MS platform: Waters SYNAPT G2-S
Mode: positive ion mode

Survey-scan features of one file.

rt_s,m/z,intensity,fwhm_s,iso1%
827,219.898,8.0e2,52,-
827,239.956,4.9e2,52,-
827,213.889,3.1e2,36,-
827,176.936,2.9e2,16,-
827,113.941,2.8e2,72,-
832,131.951,1.0e3,51,-
832,111.969,9.3e2,36,-
832,135.993,7.6e2,31,-
832,160.964,5.3e2,64,-
832,311.837,4.4e2,67,-
832,295.838,3.5e2,35,-
832,251.911,3.3e2,67,-
832,139.963,3.1e2,23,-
832,127.977,2.4e2,36,-
835,142.967,1.4e3,62,-
835,172.977,1.0e3,43,-
835,101.940,8.2e2,52,-
835,168.920,3.7e2,52,-
835,182.933,3.3e2,49,-
835,337.862,2.9e2,24,-
835,311.933,2.5e2,40,-
835,217.860,2.4e2,52,-
835,129.983,2.0e2,36,-
835,270.918,1.9e2,24,-
835,207.880,1.9e2,28,-
840,262.857,7.8e2,49,-
840,280.868,4.2e2,36,-
840,248.907,3.2e2,55,-
840,263.872,2.9e2,16,-
840,389.818,2.7e2,36,-
840,210.930,2.6e2,20,-
843,307.861,1.4e3,36,-
843,201.956,7.0e2,86,-
843,396.792,6.2e2,21,-
843,192.936,5.1e2,44,-
843,165.922,3.5e2,16,-
843,156.966,2.7e2,24,-
843,412.765,2.6e2,36,-
843,301.849,2.2e2,51,-
843,235.897,2.1e2,36,-
843,142.931,2.1e2,47,-
843,284.847,1.9e2,28,-
843,226.925,1.8e2,23,-
843,343.808,1.8e2,28,-
848,275.889,7.2e2,44,-
848,216.932,3.9e2,23,-
848,251.870,3.0e2,39,-
848,202.896,2.8e2,36,-
848,303.075,1.8e2,20,-
851,199.945,4.6e2,11,-
851,276.885,4.3e2,67,-
851,252.901,4.0e2,44,-
851,177.959,2.7e2,36,-
851,261.902,2.5e2,28,-
851,196.408,2.4e2,28,-
851,308.858,1.7e2,47,-
851,101.964,1.4e2,36,-
855,288.921,5.6e2,60,-
855,328.877,3.6e2,47,-
855,114.958,2.0e2,24,-
855,172.989,1.5e2,32,-
859,392.814,4.9e2,49,-
859,219.930,4.7e2,51,-
859,425.834,3.2e2,55,-
859,228.890,3.0e2,31,-
859,348.886,2.8e2,47,-
859,204.949,2.2e2,39,-
859,139.963,1.9e2,28,-
859,281.860,1.2e2,31,-
863,347.814,2.1e2,24,-
863,233.879,1.7e2,23,-
863,318.855,1.0e2,31,-
867,227.949,2.8e2,51,-
867,257.889,1.8e2,24,-
871,291.862,3.9e2,40,-
871,211.930,2.0e2,23,-
879,350.891,2.6e2,32,-
